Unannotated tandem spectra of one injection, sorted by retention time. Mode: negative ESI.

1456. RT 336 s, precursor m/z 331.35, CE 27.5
313.30 | 100.0; 314.31 | 18.4
331.30 | 3.7

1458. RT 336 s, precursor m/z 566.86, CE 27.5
262.23 | 31.6; 311.22 | 70.8
313.26 | 47.4; 336.78 | 34.7
337.67 | 33.5; 339.44 | 41.5
340.36 | 46.0; 364.58 | 87.2
365.29 | 49.0; 380.13 | 36.5
499.03 | 30.9; 519.54 | 49.3
523.07 | 33.4; 533.76 | 84.3
534.56 | 76.7; 535.19 | 44.8
535.81 | 100.0; 549.56 | 60.8

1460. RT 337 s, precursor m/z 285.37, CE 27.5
161.02 | 2.2; 174.18 | 9.0
174.99 | 2.5; 241.25 | 2.5
242.11 | 2.4; 265.67 | 5.0
266.34 | 100.0; 267.34 | 19.6
268.10 | 2.2; 285.37 | 38.2

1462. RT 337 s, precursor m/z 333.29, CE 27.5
314.27 | 100.0; 315.28 | 24.2
316.26 | 3.9

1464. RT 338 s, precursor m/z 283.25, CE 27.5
253.54 | 16.3; 265.31 | 100.0
266.33 | 9.0; 283.37 | 99.7

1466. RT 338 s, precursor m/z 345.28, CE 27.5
313.23 | 100.0; 314.26 | 21.8
327.12 | 2.7; 331.24 | 4.9

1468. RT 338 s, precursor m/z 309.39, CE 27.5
213.14 | 2.6; 219.28 | 2.5
225.18 | 3.6; 239.31 | 2.7
264.38 | 2.8; 277.97 | 3.7
281.23 | 2.9; 287.30 | 6.7
290.06 | 2.5; 291.30 | 100.0
292.26 | 23.4; 295.54 | 2.4
300.69 | 3.7; 307.34 | 4.6
309.38 | 26.3

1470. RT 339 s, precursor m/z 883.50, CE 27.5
281.27 | 54.1; 282.37 | 7.5
297.19 | 11.0; 303.26 | 12.7
417.24 | 52.4; 418.29 | 6.1
439.14 | 8.0; 511.29 | 4.1
579.24 | 100.0; 580.35 | 19.4
597.32 | 25.0; 598.46 | 6.0
601.24 | 25.3; 602.30 | 7.4
619.41 | 4.6; 702.52 | 11.9
703.42 | 7.6; 820.44 | 6.0

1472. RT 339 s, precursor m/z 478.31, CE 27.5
281.27 | 100.0

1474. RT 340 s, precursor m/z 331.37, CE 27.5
313.26 | 100.0; 314.25 | 23.3
331.24 | 4.9

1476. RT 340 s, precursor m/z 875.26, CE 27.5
728.66 | 5.1; 741.64 | 100.0
742.74 | 56.6; 743.77 | 24.2

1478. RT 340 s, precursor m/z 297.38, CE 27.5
155.31 | 6.7; 170.96 | 8.0
183.03 | 32.2; 184.03 | 10.1
185.11 | 6.1; 195.18 | 6.0
197.29 | 9.7; 253.28 | 18.9
254.23 | 5.6; 265.36 | 8.6
269.30 | 6.0; 278.34 | 23.7
279.31 | 100.0; 280.31 | 15.5
281.14 | 21.6; 282.15 | 12.7
294.35 | 19.5; 297.32 | 35.2

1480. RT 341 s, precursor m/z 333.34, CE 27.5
314.28 | 100.0; 315.28 | 15.6
316.29 | 2.5

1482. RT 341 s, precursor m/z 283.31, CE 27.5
108.95 | 6.8; 135.07 | 16.7
163.20 | 8.1; 173.98 | 21.6
177.12 | 6.7; 185.15 | 9.7
199.09 | 16.9; 211.20 | 7.9
224.89 | 9.9; 238.04 | 9.1
239.14 | 22.5; 250.13 | 9.4
252.44 | 10.4; 253.16 | 28.0
263.99 | 31.3; 265.37 | 83.0
266.31 | 7.2; 283.31 | 100.0

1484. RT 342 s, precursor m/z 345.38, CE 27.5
313.30 | 100.0; 314.25 | 14.1
331.22 | 3.2

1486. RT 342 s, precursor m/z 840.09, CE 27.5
317.24 | 13.2; 549.16 | 10.5
555.24 | 19.7; 676.56 | 92.3
677.67 | 43.1; 678.52 | 15.8
693.37 | 70.7; 707.43 | 24.1
719.43 | 89.3; 720.60 | 19.3
752.54 | 17.5; 763.38 | 14.3
764.44 | 21.4; 776.30 | 21.9
777.96 | 35.0; 778.58 | 100.0
782.38 | 16.9; 802.87 | 13.6

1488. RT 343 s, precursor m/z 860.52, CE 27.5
241.07 | 16.6; 279.19 | 21.5
281.21 | 69.0; 282.28 | 18.5
297.11 | 12.1; 415.13 | 9.1
417.26 | 96.9; 418.30 | 15.1
536.57 | 58.2; 577.34 | 32.2
578.62 | 18.5; 579.32 | 100.0
580.41 | 34.8; 597.26 | 24.8
680.44 | 39.0; 681.50 | 14.3
698.47 | 80.2; 699.52 | 19.3

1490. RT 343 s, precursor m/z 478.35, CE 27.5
281.28 | 100.0; 282.24 | 6.5

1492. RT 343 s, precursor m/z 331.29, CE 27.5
313.31 | 100.0; 314.30 | 17.5
331.29 | 3.1

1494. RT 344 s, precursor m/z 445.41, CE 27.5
191.07 | 9.2; 295.20 | 4.4
313.25 | 100.0; 314.26 | 19.5
331.28 | 3.8; 415.40 | 33.1
416.44 | 11.3; 427.37 | 12.4
428.31 | 4.1

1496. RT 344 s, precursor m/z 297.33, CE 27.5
183.08 | 43.9; 184.03 | 12.8
198.29 | 6.7; 213.22 | 6.8
225.43 | 12.7; 233.12 | 5.6
240.93 | 9.0; 251.29 | 11.4
252.25 | 10.6; 253.18 | 27.8
255.31 | 6.7; 268.18 | 9.2
278.69 | 26.6; 279.34 | 100.0
280.80 | 32.9; 282.42 | 29.3
294.23 | 9.8; 297.32 | 38.6

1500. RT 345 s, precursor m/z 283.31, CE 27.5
82.98 | 12.7; 108.99 | 6.2
135.12 | 13.1; 157.04 | 5.5
159.20 | 7.8; 161.09 | 6.8
163.10 | 5.9; 173.38 | 9.2
174.11 | 44.6; 185.11 | 6.5
187.13 | 15.1; 199.19 | 25.9
200.25 | 5.4; 252.94 | 6.8
263.20 | 6.6; 265.15 | 100.0
266.32 | 14.0; 283.27 | 19.3

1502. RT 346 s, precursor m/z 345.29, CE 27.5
313.28 | 100.0; 314.26 | 15.1
331.26 | 3.9

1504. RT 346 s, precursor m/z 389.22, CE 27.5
271.31 | 3.4; 297.20 | 100.0
315.20 | 78.2

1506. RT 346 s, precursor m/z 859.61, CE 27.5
241.01 | 8.8; 279.31 | 28.4
281.17 | 72.8; 282.24 | 13.2
297.01 | 17.9; 415.22 | 18.6
416.34 | 6.4; 417.28 | 75.3
418.32 | 9.5; 536.57 | 24.8
577.33 | 38.9; 578.65 | 16.1
579.36 | 100.0; 580.33 | 30.6
597.35 | 20.3; 598.42 | 7.1
680.45 | 16.9; 698.44 | 39.2

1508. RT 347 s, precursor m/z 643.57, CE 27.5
253.12 | 4.9; 277.15 | 5.6
279.23 | 4.0; 281.27 | 42.1
282.31 | 5.8; 283.47 | 2.6
361.19 | 100.0; 362.27 | 22.1
391.28 | 2.5; 525.53 | 2.7
569.65 | 4.4; 599.48 | 3.1
610.71 | 13.4; 611.70 | 8.5
612.46 | 2.3; 624.64 | 3.7
625.55 | 14.6; 626.38 | 6.1

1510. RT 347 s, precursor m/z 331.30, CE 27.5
313.32 | 100.0; 314.30 | 15.6
331.25 | 3.0

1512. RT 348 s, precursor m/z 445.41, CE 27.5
191.08 | 9.7; 295.27 | 4.7
313.28 | 100.0; 314.32 | 22.2
331.29 | 3.4; 415.35 | 34.5
416.32 | 10.9; 427.34 | 12.5
428.39 | 4.3

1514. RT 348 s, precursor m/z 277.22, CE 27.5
179.14 | 4.4; 205.21 | 2.5
233.20 | 100.0; 257.24 | 3.3
259.18 | 26.5; 275.24 | 2.9

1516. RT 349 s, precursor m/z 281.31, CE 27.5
117.99 | 4.9; 177.14 | 5.3
206.89 | 4.5; 223.97 | 7.4
236.70 | 21.4; 237.42 | 6.6
239.14 | 4.1; 245.11 | 5.6
248.06 | 13.0; 249.14 | 7.8
251.30 | 5.2; 253.12 | 8.6
260.38 | 8.5; 262.32 | 49.9
263.21 | 100.0; 264.09 | 24.1
266.12 | 4.1; 281.38 | 87.0

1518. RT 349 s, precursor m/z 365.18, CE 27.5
273.13 | 100.0; 291.13 | 44.1
331.30 | 2.1

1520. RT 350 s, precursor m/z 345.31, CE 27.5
313.28 | 100.0; 314.28 | 21.1
331.24 | 4.5

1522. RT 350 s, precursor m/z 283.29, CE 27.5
82.93 | 14.1; 108.93 | 5.1
135.11 | 24.4; 159.12 | 11.2
160.94 | 6.7; 162.94 | 5.7
174.07 | 57.6; 187.09 | 21.7
189.23 | 5.6; 199.16 | 23.4
225.20 | 7.5; 227.23 | 8.5
253.01 | 16.0; 254.99 | 5.2
263.03 | 5.0; 265.10 | 100.0
266.21 | 20.1; 283.22 | 70.5

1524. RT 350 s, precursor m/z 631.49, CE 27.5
253.05 | 27.7; 280.22 | 14.0
281.23 | 21.1; 282.48 | 30.9
347.19 | 10.8; 364.37 | 41.2
365.35 | 100.0; 366.40 | 48.9
392.43 | 9.8; 394.30 | 20.4
422.43 | 17.2; 570.34 | 34.0
571.59 | 21.8; 588.40 | 35.1
589.56 | 23.7; 612.66 | 33.6
613.59 | 24.6; 614.63 | 63.7

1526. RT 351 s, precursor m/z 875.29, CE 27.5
279.22 | 2.2; 712.46 | 19.4
713.50 | 8.8; 714.49 | 3.3
728.63 | 2.9; 741.67 | 100.0
742.73 | 53.6; 743.69 | 23.8

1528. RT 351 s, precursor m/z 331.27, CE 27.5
313.32 | 100.0; 314.31 | 25.5
331.26 | 4.6

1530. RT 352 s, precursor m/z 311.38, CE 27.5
182.93 | 17.9; 184.06 | 8.4
240.90 | 2.3; 252.70 | 2.7
267.93 | 3.6; 292.21 | 3.7
293.30 | 100.0; 294.28 | 16.1
311.29 | 21.5

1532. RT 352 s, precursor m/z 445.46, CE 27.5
191.07 | 10.7; 295.34 | 4.8
313.28 | 100.0; 314.30 | 23.3
331.25 | 3.6; 415.34 | 33.4
416.37 | 11.4; 427.36 | 12.6
428.38 | 4.2

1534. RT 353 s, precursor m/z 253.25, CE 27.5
97.03 | 1.5; 151.18 | 0.7
153.10 | 0.6; 168.05 | 0.6
183.10 | 0.8; 194.91 | 0.5
197.12 | 0.5; 208.97 | 3.9
221.17 | 1.1; 228.91 | 0.6
233.24 | 0.7; 235.32 | 19.8
236.33 | 1.8; 238.14 | 1.2
253.18 | 100.0

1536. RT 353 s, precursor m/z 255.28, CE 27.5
110.83 | 1.6; 134.16 | 1.2
156.89 | 1.2; 170.10 | 1.9
185.03 | 1.3; 193.17 | 1.3
197.16 | 1.3; 199.07 | 3.8
209.22 | 1.6; 209.93 | 2.6
211.01 | 11.9; 212.17 | 1.4
222.93 | 3.7; 225.38 | 1.4
236.19 | 12.3; 237.18 | 17.0
238.02 | 2.1; 255.16 | 100.0

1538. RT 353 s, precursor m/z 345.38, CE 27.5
313.30 | 100.0; 314.31 | 16.8
331.27 | 4.1

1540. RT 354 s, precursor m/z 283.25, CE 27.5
82.97 | 19.1; 109.11 | 8.0
135.09 | 18.5; 155.07 | 6.2
158.99 | 16.8; 160.90 | 10.1
174.07 | 64.0; 186.56 | 8.7
187.22 | 22.4; 189.07 | 8.5
199.11 | 22.9; 214.16 | 6.4
239.14 | 13.4; 264.29 | 14.7
265.27 | 100.0; 266.29 | 10.8
281.28 | 6.3; 283.31 | 64.3

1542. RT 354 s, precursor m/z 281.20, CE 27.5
84.16 | 4.6; 94.75 | 3.6
127.17 | 4.7; 186.33 | 5.5
190.04 | 4.7; 191.98 | 3.7
207.08 | 4.9; 235.32 | 3.6
237.13 | 10.6; 248.22 | 11.5
249.18 | 4.6; 251.32 | 5.8
253.10 | 18.9; 260.56 | 5.9
262.27 | 53.6; 263.27 | 100.0
264.26 | 12.0; 281.37 | 81.4

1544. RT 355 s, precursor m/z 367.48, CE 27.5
254.19 | 6.3; 308.09 | 3.4
310.15 | 100.0; 311.16 | 26.9
325.19 | 14.7; 326.12 | 2.7
335.22 | 6.5; 349.26 | 14.4
350.40 | 4.3; 351.36 | 17.1
352.43 | 4.5; 353.32 | 30.4

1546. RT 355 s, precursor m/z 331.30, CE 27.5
313.33 | 100.0; 314.28 | 21.1
331.33 | 4.4

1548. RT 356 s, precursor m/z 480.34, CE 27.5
408.60 | 12.2; 409.40 | 100.0
421.33 | 2.3; 423.24 | 7.0
424.26 | 67.7; 425.40 | 4.5
437.37 | 3.8

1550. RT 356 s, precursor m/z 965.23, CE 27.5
483.70 | 8.5; 534.50 | 21.1
536.49 | 8.3; 743.21 | 25.4
877.30 | 26.4; 893.36 | 20.0
902.72 | 9.9; 911.42 | 26.2
912.53 | 14.5; 925.04 | 23.0
925.84 | 28.3; 934.22 | 29.9
935.35 | 11.0; 944.12 | 12.7
946.83 | 16.5; 947.47 | 12.6
956.00 | 100.0; 956.70 | 93.6

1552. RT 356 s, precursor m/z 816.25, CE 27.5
367.37 | 15.1; 368.57 | 7.0
516.03 | 6.0; 667.82 | 5.3
669.39 | 34.5; 695.41 | 100.0
696.43 | 33.5; 739.42 | 16.6
740.46 | 4.9; 743.50 | 12.1
749.48 | 6.3; 753.83 | 8.4
754.51 | 99.8; 761.29 | 10.4
764.46 | 26.6; 765.45 | 16.0
797.11 | 7.9; 798.16 | 7.2

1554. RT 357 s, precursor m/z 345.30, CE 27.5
313.27 | 100.0; 314.31 | 21.5
327.23 | 2.2; 331.28 | 5.1

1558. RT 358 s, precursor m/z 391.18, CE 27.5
299.17 | 100.0; 317.19 | 44.7

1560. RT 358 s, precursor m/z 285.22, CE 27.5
83.05 | 2.9; 109.02 | 2.7
123.07 | 5.0; 137.11 | 2.9
149.10 | 3.4; 158.98 | 8.0
161.17 | 3.6; 174.00 | 71.1
175.12 | 3.9; 181.11 | 2.8
189.08 | 10.6; 201.19 | 14.1
239.19 | 3.0; 257.36 | 3.9
265.12 | 10.9; 266.16 | 4.7
267.20 | 100.0; 268.23 | 15.2

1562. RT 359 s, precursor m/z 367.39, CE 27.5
213.24 | 5.8; 274.24 | 8.8
283.37 | 4.7; 284.25 | 5.1
292.11 | 6.8; 310.25 | 50.0
311.30 | 10.5; 322.73 | 9.3
325.08 | 9.7; 333.31 | 14.8
335.23 | 5.5; 339.49 | 5.0
349.29 | 100.0; 350.51 | 32.0
351.30 | 26.6; 352.16 | 6.9
353.29 | 19.9; 367.07 | 6.5

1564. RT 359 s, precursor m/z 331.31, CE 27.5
313.30 | 100.0; 314.29 | 21.4
331.29 | 4.7

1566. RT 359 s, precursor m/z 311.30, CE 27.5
183.05 | 100.0; 184.03 | 25.3
196.89 | 13.8; 212.06 | 5.1
213.20 | 11.0; 224.01 | 6.5
228.17 | 4.7; 240.41 | 5.4
247.35 | 5.1; 248.12 | 16.5
250.45 | 4.6; 267.21 | 7.6
279.03 | 8.0; 292.25 | 9.0
293.31 | 87.4; 294.27 | 10.3
309.37 | 4.6; 311.27 | 29.5

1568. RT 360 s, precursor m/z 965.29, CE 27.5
534.20 | 6.3; 536.52 | 7.4
743.43 | 13.1; 877.00 | 5.6
877.79 | 4.0; 893.13 | 12.7
911.27 | 16.1; 912.12 | 6.8
913.05 | 4.4; 924.25 | 5.7
925.34 | 33.3; 934.19 | 21.7
935.17 | 9.1; 943.33 | 6.6
944.31 | 9.5; 947.18 | 18.8
956.07 | 100.0; 957.04 | 12.2

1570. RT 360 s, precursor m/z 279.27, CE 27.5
243.24 | 3.6; 259.12 | 2.7
261.21 | 100.0; 262.25 | 18.7

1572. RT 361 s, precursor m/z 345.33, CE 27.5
313.36 | 100.0; 314.26 | 13.8
331.29 | 3.4

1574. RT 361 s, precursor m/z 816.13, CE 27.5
498.30 | 16.8; 509.34 | 25.8
510.39 | 16.9; 537.26 | 17.7
669.36 | 44.3; 692.01 | 11.7
695.47 | 100.0; 696.59 | 26.0
713.95 | 19.1; 739.36 | 18.4
740.65 | 31.1; 741.51 | 19.2
753.90 | 16.0; 754.62 | 70.9
764.45 | 40.8; 765.59 | 33.1
771.23 | 13.8; 792.64 | 14.1

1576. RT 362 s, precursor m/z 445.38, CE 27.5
191.04 | 9.6; 295.23 | 3.9
313.29 | 100.0; 314.29 | 18.2
331.30 | 3.7; 415.36 | 29.3
416.31 | 10.5; 427.38 | 10.9
428.44 | 3.8

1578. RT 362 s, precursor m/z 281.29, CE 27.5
97.29 | 2.9; 212.24 | 4.5
223.96 | 4.6; 236.06 | 3.7
244.24 | 5.6; 244.88 | 3.7
247.97 | 6.6; 249.16 | 13.3
251.10 | 8.5; 252.04 | 5.3
253.33 | 3.0; 260.20 | 4.8
261.23 | 5.9; 262.21 | 100.0
263.29 | 85.2; 264.19 | 18.1
278.44 | 3.4; 281.30 | 75.3

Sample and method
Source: Rattus norvegicus
MS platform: Thermo Q Exactive Orbitrap
Method: negative mode, reversed phase C18-PFP
Material: brain tissue
This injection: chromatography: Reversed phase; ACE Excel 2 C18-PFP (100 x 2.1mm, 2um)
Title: Cocaine administration and withdrawal
Accession: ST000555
